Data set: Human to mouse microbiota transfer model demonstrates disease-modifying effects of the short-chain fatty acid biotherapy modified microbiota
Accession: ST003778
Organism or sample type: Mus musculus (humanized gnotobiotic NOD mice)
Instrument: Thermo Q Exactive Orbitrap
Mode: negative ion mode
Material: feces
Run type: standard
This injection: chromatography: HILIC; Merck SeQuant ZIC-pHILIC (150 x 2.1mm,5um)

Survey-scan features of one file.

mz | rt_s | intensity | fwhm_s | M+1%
121.0518 | 276 | 7.9e4 | 6 | -
325.1859 | 276 | 4.6e4 | 21 | -
188.0352 | 277 | 3.2e4 | 17 | -
160.0403 | 277 | 3.1e4 | 18 | -
153.0920 | 278 | 1.4e5 | 17 | -
122.0610 | 278 | 1.1e5 | 18 | -
214.8326 | 284 | 3.0e4 | 33 | -
132.0565 | 285 | 8.1e4 | 4 | -
107.0362 | 285 | 7.8e4 | 5 | -
136.0516 | 285 | 7.1e4 | 4 | -
173.0817 | 291 | 1.2e5 | 16 | -
159.0662 | 291 | 1.2e5 | 18 | -
165.0555 | 292 | 4.8e4 | 19 | -
163.0763 | 294 | 5.3e4 | 16 | -
289.0660 | 294 | 4.6e4 | 10 | -
315.1814 | 295 | 4.5e4 | 10 | -
115.0616 | 296 | 6.1e4 | 11 | -
138.0559 | 296 | 4.1e4 | 14 | -
436.9978 | 296 | 3.8e4 | 10 | -
158.0280 | 296 | 3.0e4 | 5 | -
189.1130 | 297 | 1.1e5 | 9 | -
371.0521 | 297 | 8.7e4 | 12 | -
199.0975 | 297 | 5.6e4 | 24 | -
349.0449 | 297 | 3.8e4 | 8 | -
289.9692 | 298 | 4.1e4 | 10 | -
536.2929 | 299 | 4.9e4 | 17 | -
269.1393 | 299 | 4.1e4 | 8 | -
105.0456 | 299 | 3.7e4 | 9 | -
170.1015 | 299 | 3.5e4 | 10 | -
236.1262 | 299 | 3.3e4 | 18 | -
183.1025 | 300 | 6.4e4 | 62 | -
206.0822 | 300 | 3.8e4 | 12 | -
96.9848 | 301 | 3.2e4 | 10 | -
208.0613 | 302 | 1.3e5 | 32 | -
117.0919 | 302 | 1.1e5 | 25 | -
212.8346 | 302 | 4.8e4 | 22 | -
116.0174 | 302 | 4.7e4 | 11 | -
495.2914 | 302 | 4.3e4 | 17 | -
132.0454 | 303 | 1.3e5 | 31 | -
187.0975 | 303 | 1.3e5 | 10 | -
